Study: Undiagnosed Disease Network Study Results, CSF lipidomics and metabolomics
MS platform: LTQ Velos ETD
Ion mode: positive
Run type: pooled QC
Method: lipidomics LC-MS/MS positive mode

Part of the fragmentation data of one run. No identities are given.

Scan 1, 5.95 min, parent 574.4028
# M/Z | height
366.6749 | 219
378.7403 | 137
466.6707 | 560
467.4962 | 94
481.1920 | 1000
481.9990 | 218
487.3947 | 151
507.8474 | 285
520.6904 | 92
524.5998 | 444
556.5035 | 138
557.4838 | 248
559.4028 | 107
566.0745 | 238

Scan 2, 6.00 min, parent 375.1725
# M/Z | height
263.0475 | 477
319.1102 | 1000
375.1733 | 586

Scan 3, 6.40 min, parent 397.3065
# M/Z | height
193.1859 | 86
267.0717 | 204
271.2248 | 172
289.9997 | 601
304.6935 | 117
309.2475 | 209
337.2328 | 547
338.2827 | 94
339.2540 | 109
351.3647 | 162
353.2592 | 100
361.3064 | 89
379.2334 | 1000
388.8948 | 98

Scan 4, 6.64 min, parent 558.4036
# M/Z | height
102.0675 | 208
124.0809 | 137
131.0707 | 49
133.0862 | 1000
146.0939 | 46
155.0994 | 96
177.1124 | 375
199.1254 | 91
221.1386 | 98

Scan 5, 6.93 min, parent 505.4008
# M/Z | height
251.9327 | 60
405.7191 | 62
428.6568 | 86
429.4974 | 58
434.1559 | 274
443.7774 | 73
445.3818 | 119
447.3077 | 133
449.2367 | 59
459.4334 | 60
462.5291 | 221
487.3799 | 479
488.3362 | 733
497.0732 | 1000

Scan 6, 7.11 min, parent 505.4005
# M/Z | height
364.3671 | 70
433.9697 | 44
443.7822 | 95
445.3077 | 141
447.2511 | 41
459.4000 | 42
462.4897 | 50
469.4851 | 46
486.8038 | 57
487.4177 | 404
488.3826 | 469
496.8907 | 1000
497.5222 | 239

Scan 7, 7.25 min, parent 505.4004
# M/Z | height
364.3637 | 95
424.0856 | 47
429.4213 | 229
445.3371 | 139
461.2723 | 64
462.5055 | 124
469.3712 | 71
487.4662 | 460
488.2891 | 323
497.1116 | 1000

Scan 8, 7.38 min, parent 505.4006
# M/Z | height
133.0864 | 156
146.8531 | 52
267.7453 | 52
267.9055 | 52
280.1759 | 1000
305.7615 | 50
349.1946 | 49
452.2376 | 46
453.7321 | 48
462.3806 | 356

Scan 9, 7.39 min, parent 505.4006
# M/Z | height
239.1106 | 242
280.2285 | 139
323.1886 | 157
398.9519 | 60
428.3128 | 50
445.4597 | 103
446.7055 | 48
447.3808 | 55
462.3364 | 1000
469.3766 | 59
487.5055 | 196
488.3702 | 198
496.9871 | 411

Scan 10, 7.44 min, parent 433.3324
# M/Z | height
131.1121 | 128
132.0964 | 82
146.1118 | 289
149.0237 | 1000
191.1333 | 769
223.1591 | 59
401.3322 | 48

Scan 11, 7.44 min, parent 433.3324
# M/Z | height
85.0870 | 382
99.0871 | 174
127.0597 | 583
141.0750 | 630
148.9787 | 175
275.0582 | 784
289.0975 | 815
293.1357 | 206
307.1364 | 182
326.6789 | 127
373.2725 | 44
401.3003 | 1000
415.3411 | 149
416.2619 | 54

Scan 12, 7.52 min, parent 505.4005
# M/Z | height
280.2246 | 75
323.3249 | 103
429.4171 | 67
433.7628 | 76
445.2807 | 170
446.4033 | 108
447.3547 | 193
462.4139 | 764
469.1835 | 72
476.6966 | 69
487.4332 | 529
488.3594 | 385
497.0052 | 1000
497.8309 | 86

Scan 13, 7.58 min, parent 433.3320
# M/Z | height
85.0773 | 167
99.1297 | 83
127.0652 | 321
141.1340 | 335
149.0388 | 105
275.1041 | 401
289.1343 | 381
293.2421 | 109
307.2961 | 114
318.2578 | 140
326.6707 | 1000
377.0858 | 173
415.3914 | 71
424.6921 | 314

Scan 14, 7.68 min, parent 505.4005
# M/Z | height
445.2708 | 108
447.4087 | 295
462.3563 | 62
469.4706 | 53
487.4359 | 264
488.3463 | 166
497.0217 | 1000
499.4751 | 46

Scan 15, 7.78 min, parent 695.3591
# M/Z | height
415.2952 | 175
456.3125 | 122
499.2578 | 144
605.6263 | 53
635.2078 | 103
637.3420 | 325
652.5352 | 878
653.5560 | 120
656.9549 | 146
659.6597 | 100
677.4788 | 167
678.3137 | 86
686.6918 | 1000
687.4817 | 385

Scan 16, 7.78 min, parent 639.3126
# M/Z | height
393.0876 | 50
394.0909 | 85
395.0926 | 74
526.1848 | 167
527.1873 | 323
582.2480 | 257
583.2502 | 1000
639.3138 | 154

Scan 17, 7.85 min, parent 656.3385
# M/Z | height
600.3649 | 131
639.3119 | 1000

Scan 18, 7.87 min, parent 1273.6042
# M/Z | height
337.0251 | 52
393.0875 | 97
469.1066 | 48
525.1877 | 250
581.2443 | 1000
637.3066 | 237

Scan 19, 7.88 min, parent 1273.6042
# M/Z | height
525.1624 | 120
581.2369 | 366
637.3036 | 1000

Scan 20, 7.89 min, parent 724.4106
# M/Z | height
550.6938 | 154
578.3341 | 272
624.9821 | 191
637.4353 | 463
638.3718 | 722
650.5081 | 140
656.0193 | 273
664.7148 | 168
675.4382 | 367
678.6391 | 167
701.8486 | 202
706.4993 | 1000
707.6502 | 805
715.9525 | 305

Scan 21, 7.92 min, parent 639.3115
# M/Z | height
393.0867 | 42
394.0906 | 81
395.0918 | 74
526.1841 | 151
527.1866 | 311
582.2474 | 241
583.2498 | 1000
639.3127 | 136

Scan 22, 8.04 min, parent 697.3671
# M/Z | height
626.0077 | 158
637.3084 | 1000
638.3521 | 92
659.3229 | 85
660.3696 | 41
679.4107 | 152
680.5920 | 60
688.9144 | 194

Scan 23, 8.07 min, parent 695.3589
# M/Z | height
184.0996 | 595
373.2541 | 243
505.3855 | 232
568.9316 | 409
611.7861 | 237
615.0757 | 302
635.4822 | 503
636.3290 | 286
637.4647 | 357
655.7733 | 435
656.8765 | 238
677.4748 | 1000
678.6672 | 587
687.0074 | 200

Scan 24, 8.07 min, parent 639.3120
# M/Z | height
393.0868 | 51
394.0907 | 89
395.0924 | 68
526.1844 | 150
527.1873 | 321
582.2475 | 217
583.2502 | 1000
639.3135 | 147

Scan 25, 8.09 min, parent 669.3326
# M/Z | height
181.0266 | 224
245.0946 | 82
283.1101 | 133
313.1209 | 335
369.1838 | 1000
501.1457 | 44
557.2078 | 522
613.2709 | 804
669.3342 | 308

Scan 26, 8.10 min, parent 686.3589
# M/Z | height
185.0762 | 109
190.2111 | 131
230.0947 | 228
286.1939 | 142
292.1762 | 137
294.1729 | 141
338.8973 | 177
356.6980 | 134
386.2106 | 1000
401.2087 | 762
468.1436 | 276
495.0390 | 130
579.1179 | 128
581.2224 | 196

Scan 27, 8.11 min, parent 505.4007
# M/Z | height
199.2362 | 47
391.3281 | 43
431.4736 | 40
434.2503 | 46
445.0901 | 99
446.1123 | 42
447.2796 | 64
461.4097 | 159
469.4670 | 68
487.4876 | 309
488.3439 | 156
496.8721 | 1000
497.5217 | 313

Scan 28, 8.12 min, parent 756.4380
# M/Z | height
311.2939 | 41
369.1817 | 124
411.0778 | 45
525.1750 | 43
557.2003 | 71
613.2711 | 347
669.3329 | 1000
669.9767 | 42
730.7441 | 49
756.4387 | 219

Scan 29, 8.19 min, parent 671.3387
# M/Z | height
181.0265 | 272
283.1100 | 108
313.1208 | 259
314.1241 | 233
369.1837 | 678
370.1868 | 917
371.1895 | 267
557.2083 | 161
558.2112 | 604
559.2139 | 295
613.2692 | 123
614.2741 | 1000
615.2766 | 587
671.3395 | 320

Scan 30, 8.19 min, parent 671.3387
# M/Z | height
369.2542 | 44
370.2222 | 57
558.2658 | 53
613.6925 | 229
614.3925 | 1000
615.2328 | 441

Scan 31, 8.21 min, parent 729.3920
# M/Z | height
669.4602 | 178
670.3972 | 1000
671.3829 | 247
711.5642 | 51

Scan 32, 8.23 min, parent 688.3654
# M/Z | height
95.0678 | 372
133.0860 | 1000
143.9501 | 408
155.9960 | 413
184.0747 | 786
210.2595 | 401
219.1737 | 608
303.1655 | 398
303.7274 | 434
313.0066 | 386
463.9598 | 420
553.4470 | 389
657.8438 | 514
676.1997 | 418

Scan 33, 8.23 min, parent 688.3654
# M/Z | height
385.0612 | 49
469.3720 | 66
471.2035 | 79
474.1364 | 64
503.3970 | 77
611.5096 | 41
628.3607 | 84
629.3391 | 41
645.4197 | 43
648.1238 | 56
669.7557 | 62
670.8155 | 336
671.4365 | 1000
679.9843 | 63

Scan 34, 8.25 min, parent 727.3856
# M/Z | height
223.0638 | 50
252.1985 | 59
298.9381 | 45
313.1226 | 73
369.1826 | 257
557.2087 | 176
613.2717 | 808
669.3336 | 1000
700.6535 | 55
727.3887 | 73

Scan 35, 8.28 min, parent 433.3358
# M/Z | height
134.0905 | 40
136.1062 | 41
162.1109 | 186
163.0953 | 41
163.1171 | 637
164.1012 | 43
191.1121 | 82
192.0964 | 40
204.0995 | 58
205.1056 | 1000
206.1117 | 948
223.1386 | 604
372.3101 | 57
373.3162 | 212

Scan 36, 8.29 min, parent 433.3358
# M/Z | height
205.1365 | 137
206.1296 | 123
223.1738 | 1000
372.4113 | 60
373.3493 | 144
400.3792 | 226
401.3312 | 608
414.3616 | 95
415.3752 | 144

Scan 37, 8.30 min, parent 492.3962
# M/Z | height
149.0235 | 300
163.0149 | 180
181.0265 | 150
197.9658 | 151
219.8160 | 177
270.2429 | 1000
281.2472 | 279
311.2910 | 267
433.2716 | 792
465.4751 | 146

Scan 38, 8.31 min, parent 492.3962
# M/Z | height
433.3255 | 43
447.3377 | 1000
473.5153 | 53
475.3260 | 70
483.1743 | 98

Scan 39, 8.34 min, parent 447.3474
# M/Z | height
85.0747 | 353
86.0741 | 85
99.0902 | 228
100.0698 | 62
141.1198 | 924
142.1285 | 460
148.9574 | 66
289.0664 | 606
290.1234 | 1000
307.1484 | 208
308.2566 | 266
430.4729 | 41

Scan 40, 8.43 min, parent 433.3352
# M/Z | height
149.0239 | 76
162.1110 | 198
163.0952 | 44
163.1172 | 627
164.1014 | 40
191.1122 | 90
192.0965 | 40
204.0996 | 66
205.1057 | 1000
206.1119 | 924
223.1387 | 602
372.3101 | 57
373.3163 | 218

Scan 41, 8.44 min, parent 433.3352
# M/Z | height
127.0811 | 63
141.1588 | 59
205.1018 | 137
206.1021 | 118
223.1132 | 1000
275.0619 | 87
289.2190 | 69
373.3088 | 148
400.2962 | 210
401.2958 | 611
414.3690 | 101
415.3499 | 183

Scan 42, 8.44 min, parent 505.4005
# M/Z | height
195.1497 | 51
305.2678 | 46
320.7847 | 64
370.7854 | 59
417.3833 | 44
445.2061 | 119
447.2258 | 97
469.3788 | 63
487.3505 | 269
488.2971 | 142
496.8358 | 1000
497.5094 | 457
499.7243 | 56

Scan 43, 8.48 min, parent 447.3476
# M/Z | height
85.1092 | 361
99.1157 | 238
141.1041 | 991
142.1407 | 499
289.1614 | 634
290.1388 | 1000
307.1610 | 174
308.2278 | 314

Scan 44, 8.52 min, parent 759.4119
# M/Z | height
133.0861 | 141
241.0627 | 54
245.0943 | 75
283.2637 | 1000
284.2671 | 395
401.2097 | 820
701.3586 | 378

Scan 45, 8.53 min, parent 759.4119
# M/Z | height
283.2202 | 96
701.3251 | 1000
741.5224 | 198
742.5278 | 131

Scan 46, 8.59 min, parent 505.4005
# M/Z | height
445.2218 | 66
447.2369 | 65
461.3593 | 60
487.4188 | 160
488.5317 | 169
497.1191 | 1000
497.8969 | 41

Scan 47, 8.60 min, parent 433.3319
# M/Z | height
99.1314 | 225
127.1329 | 747
133.0892 | 816
141.1345 | 854
149.0634 | 194
223.2445 | 124
275.1468 | 850
289.0881 | 1000
293.1553 | 264
307.2873 | 285
401.3573 | 94
416.3249 | 80
433.3305 | 215

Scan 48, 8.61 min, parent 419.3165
# M/Z | height
71.0843 | 72
85.0937 | 203
113.1528 | 59
127.0774 | 596
141.1517 | 75
148.9783 | 259
261.0885 | 111
275.0884 | 1000
289.2116 | 88
293.1096 | 297
401.1706 | 129

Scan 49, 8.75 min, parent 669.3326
# M/Z | height
181.0266 | 187
245.0945 | 76
283.1102 | 123
313.1210 | 326
369.1839 | 1000
557.2078 | 578
613.2709 | 935
669.3341 | 389

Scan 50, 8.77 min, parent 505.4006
# M/Z | height
420.2446 | 61
445.0996 | 67
447.2201 | 53
469.4255 | 52
487.4256 | 291
488.2638 | 102
497.1080 | 1000
499.5671 | 62

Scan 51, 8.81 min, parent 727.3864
# M/Z | height
297.0850 | 72
577.9646 | 79
597.6183 | 75
615.4945 | 70
645.3797 | 71
667.4230 | 156
669.4149 | 1000
678.4064 | 139
682.7927 | 76
683.6650 | 123
707.2158 | 79
709.5659 | 267
710.5986 | 166
718.5735 | 161

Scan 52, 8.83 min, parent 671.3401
# M/Z | height
181.0266 | 57
283.2643 | 83
313.1205 | 79
314.1245 | 96
369.1838 | 343
370.1869 | 512
371.1898 | 222
557.2067 | 65
558.2117 | 271
559.2137 | 233
613.2692 | 96
614.2742 | 808
615.2766 | 989
671.3392 | 1000

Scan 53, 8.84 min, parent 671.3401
# M/Z | height
283.3033 | 121
284.2967 | 47
369.2113 | 41
370.2273 | 59
558.3017 | 54
593.3865 | 92
613.3983 | 133
614.4001 | 1000
615.3425 | 764
639.3652 | 45
653.5567 | 296
654.5732 | 274

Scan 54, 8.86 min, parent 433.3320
# M/Z | height
133.0834 | 1000
149.0238 | 338

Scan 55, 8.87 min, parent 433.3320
# M/Z | height
85.1157 | 438
99.1011 | 193
127.1637 | 627
133.0667 | 210
141.1211 | 836
149.0817 | 207
223.1443 | 56
275.1545 | 1000
289.1164 | 969
293.1674 | 226
307.1761 | 262
401.3979 | 42
415.3210 | 130
416.3196 | 58

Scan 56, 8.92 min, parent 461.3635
# M/Z | height
85.1051 | 563
99.0816 | 524
141.0998 | 1000
149.0638 | 99
155.1233 | 609
167.0863 | 84
289.1140 | 749
303.1278 | 655
307.1862 | 797
321.2018 | 633
401.2437 | 185
429.4268 | 550
443.2042 | 287
452.8490 | 365

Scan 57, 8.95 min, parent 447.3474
# M/Z | height
85.0800 | 315
86.0854 | 83
99.0655 | 256
141.1055 | 932
142.1140 | 484
149.1240 | 50
289.0871 | 650
290.1221 | 1000
307.1866 | 185
308.1592 | 381

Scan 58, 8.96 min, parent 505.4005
# M/Z | height
392.7465 | 53
393.7569 | 82
412.8711 | 41
417.3880 | 54
445.1860 | 98
447.1283 | 94
487.3972 | 267
488.3659 | 176
496.8901 | 1000
497.5245 | 304
499.4301 | 48

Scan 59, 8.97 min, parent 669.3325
# M/Z | height
181.0264 | 203
195.0423 | 55
245.0943 | 79
283.1099 | 116
313.1207 | 332
369.1835 | 1000
501.1456 | 46
557.2075 | 609
613.2704 | 957
669.3338 | 405

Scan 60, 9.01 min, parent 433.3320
# M/Z | height
85.1164 | 438
99.0850 | 187
127.1146 | 686
141.1086 | 804
149.0262 | 197
275.0493 | 1000
289.0689 | 873
293.1278 | 271
307.1307 | 213
415.3424 | 107
416.3395 | 65

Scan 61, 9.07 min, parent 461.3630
# M/Z | height
83.0946 | 120
85.0791 | 507
99.0582 | 610
141.0877 | 1000
149.0413 | 103
155.1121 | 656
167.0754 | 67
289.0986 | 816
303.0928 | 671
307.1705 | 806
321.1762 | 691
401.2748 | 75
443.3714 | 217
452.8414 | 241

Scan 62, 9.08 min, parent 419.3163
# M/Z | height
71.0643 | 81
85.1133 | 201
113.1147 | 88
127.1197 | 603
141.0882 | 79
149.0190 | 250
261.1667 | 96
275.1023 | 1000
289.0744 | 99
293.1479 | 274
401.3152 | 132

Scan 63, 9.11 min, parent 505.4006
# M/Z | height
393.8144 | 61
445.4802 | 65
447.4988 | 96
461.4856 | 41
487.3693 | 259
488.4077 | 190
489.1644 | 57
497.0577 | 1000
505.4080 | 502

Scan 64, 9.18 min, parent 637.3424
# M/Z | height
165.0316 | 140
241.0634 | 75
297.1259 | 120
353.1888 | 1000
525.1579 | 51
525.2237 | 245
581.2853 | 950
637.3446 | 949

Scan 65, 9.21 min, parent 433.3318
# M/Z | height
85.0867 | 460
99.1295 | 199
127.1165 | 767
141.1033 | 794
149.1382 | 193
275.1100 | 1000
288.3454 | 85
289.1599 | 908
293.1786 | 295
307.2772 | 249
373.3893 | 48
415.2570 | 112
416.3499 | 46
433.3328 | 260

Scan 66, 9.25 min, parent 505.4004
# M/Z | height
400.0854 | 192
421.2853 | 68
430.4979 | 62
445.3012 | 95
447.4974 | 179
459.8894 | 62
461.4633 | 168
469.4360 | 68
483.2397 | 130
486.6808 | 205
487.4620 | 352
488.4140 | 245
496.7552 | 1000
497.4759 | 596

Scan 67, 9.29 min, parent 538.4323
# M/Z | height
283.3365 | 197
520.8108 | 109
521.4296 | 1000

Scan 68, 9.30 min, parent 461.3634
# M/Z | height
83.1034 | 150
85.0951 | 416
99.0285 | 553
141.1085 | 1000
149.0034 | 79
155.0943 | 582
289.0788 | 859
302.3193 | 66
303.1546 | 672
307.1667 | 694
321.1465 | 610
340.2466 | 74
443.3291 | 182
452.6532 | 263

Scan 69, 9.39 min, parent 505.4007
# M/Z | height
397.0381 | 50
405.4596 | 54
445.3657 | 73
487.4903 | 238
488.3575 | 151
496.9120 | 1000
497.8275 | 75
499.5302 | 47

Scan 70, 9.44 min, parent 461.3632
# M/Z | height
99.0971 | 551
113.0974 | 56
141.1402 | 1000
149.0410 | 103
155.1325 | 593
167.0316 | 72
289.1476 | 945
303.1213 | 705
307.2002 | 621
321.2286 | 532
401.2375 | 51
403.2570 | 59
443.4248 | 138
452.8501 | 204

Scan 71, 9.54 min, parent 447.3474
# M/Z | height
85.0862 | 290
86.1192 | 104
99.0978 | 205
100.1049 | 84
141.0867 | 840
142.1245 | 444
148.9674 | 45
289.0887 | 556
290.1390 | 1000
307.1942 | 163
308.1730 | 281

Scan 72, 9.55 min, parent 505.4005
# M/Z | height
445.0619 | 102
469.4614 | 74
487.5077 | 136
488.3224 | 70
497.0380 | 1000

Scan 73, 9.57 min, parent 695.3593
# M/Z | height
184.0737 | 1000
261.0582 | 41
325.8978 | 45
390.9726 | 41
457.1945 | 158
459.8434 | 42
467.2486 | 45
516.6977 | 47
569.0592 | 42
602.6658 | 49
621.3684 | 56
668.3416 | 58
669.8747 | 45

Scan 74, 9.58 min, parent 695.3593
# M/Z | height
184.1592 | 827
365.1426 | 224
457.2480 | 255
489.2479 | 171
551.3838 | 204
566.3412 | 165
597.2809 | 266
621.3616 | 297
635.4083 | 556
637.4939 | 806
656.7993 | 197
659.0697 | 207
676.8022 | 290
677.5320 | 1000

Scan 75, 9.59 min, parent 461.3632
# M/Z | height
83.0768 | 148
85.1145 | 525
99.1017 | 520
141.1431 | 1000
149.0329 | 91
155.1218 | 570
166.9863 | 70
289.1289 | 1000
303.1153 | 771
307.1794 | 616
321.1910 | 562
405.1208 | 86
443.3555 | 105
452.8648 | 161

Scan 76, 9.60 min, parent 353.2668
# M/Z | height
265.1408 | 20
353.2670 | 1000

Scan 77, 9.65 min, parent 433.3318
# M/Z | height
99.0949 | 203
127.1351 | 654
141.0962 | 807
149.0267 | 249
275.0982 | 1000
283.2932 | 480
289.1453 | 983
293.1778 | 283
307.2056 | 198
370.2739 | 52
373.2538 | 54
415.2719 | 109

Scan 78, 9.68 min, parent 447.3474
# M/Z | height
86.0989 | 109
99.0928 | 246
100.1202 | 110
141.0892 | 891
142.1530 | 506
149.0154 | 64
289.0778 | 677
290.1388 | 1000
307.1974 | 158
308.2833 | 303

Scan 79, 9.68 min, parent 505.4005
# M/Z | height
185.1018 | 59
445.1050 | 62
447.3782 | 61
469.3047 | 58
487.4672 | 343
488.4180 | 61
497.0869 | 1000

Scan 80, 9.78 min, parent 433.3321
# M/Z | height
127.1072 | 277
141.1368 | 300
149.0859 | 74
275.1262 | 365
283.2748 | 1000
289.1205 | 350
293.1663 | 104
307.1553 | 83

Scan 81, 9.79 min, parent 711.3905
# M/Z | height
369.1835 | 1000
447.1708 | 284
621.3107 | 47
653.3349 | 85

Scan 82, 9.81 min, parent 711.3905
# M/Z | height
369.1689 | 105
653.3039 | 1000

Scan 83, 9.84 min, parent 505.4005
# M/Z | height
347.2030 | 43
447.5213 | 41
487.3645 | 245
488.4057 | 95
496.9272 | 1000
497.5883 | 257
499.6616 | 41

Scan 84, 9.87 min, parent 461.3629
# M/Z | height
83.0794 | 163
99.0833 | 531
113.1472 | 44
141.1284 | 914
149.0876 | 96
155.1642 | 637
289.0750 | 1000
303.1400 | 735
307.1884 | 521
321.2144 | 393
429.4540 | 61
443.3935 | 95
444.5326 | 83
452.8891 | 131

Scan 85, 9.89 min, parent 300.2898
# M/Z | height
72.0901 | 349
255.2657 | 1000

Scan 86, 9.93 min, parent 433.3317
# M/Z | height
85.1092 | 467
99.1113 | 205
127.1037 | 709
141.1308 | 817
149.0237 | 227
275.0916 | 1000
289.0919 | 967
293.1507 | 266
307.1490 | 224
415.3256 | 74
416.2291 | 41
433.3378 | 131

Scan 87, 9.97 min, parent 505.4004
# M/Z | height
121.8735 | 163
123.0452 | 169
177.1087 | 147
185.0419 | 1000
206.0806 | 196
354.2083 | 178
482.9765 | 189

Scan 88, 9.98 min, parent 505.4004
# M/Z | height
445.2884 | 81
487.5202 | 88
488.3304 | 61
497.0419 | 1000

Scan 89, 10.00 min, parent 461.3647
# M/Z | height
149.0238 | 250
162.1110 | 192
163.0954 | 42
163.1172 | 645
164.1012 | 45
191.1123 | 78
204.0995 | 62
205.1057 | 1000
206.1118 | 966
223.1387 | 597
400.3418 | 45
401.3477 | 187

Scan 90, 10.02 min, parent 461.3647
# M/Z | height
85.1080 | 78
141.1234 | 162
155.1606 | 108
205.0965 | 170
206.1151 | 162
223.1220 | 1000
289.1307 | 165
303.1154 | 126
307.1961 | 99
401.3535 | 179
428.3952 | 242
429.3575 | 703
442.3932 | 120
443.3643 | 175

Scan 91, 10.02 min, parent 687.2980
# M/Z | height
198.9928 | 198
331.0870 | 238
387.1501 | 674
519.1115 | 152
575.1745 | 788
631.2372 | 1000
687.3001 | 225
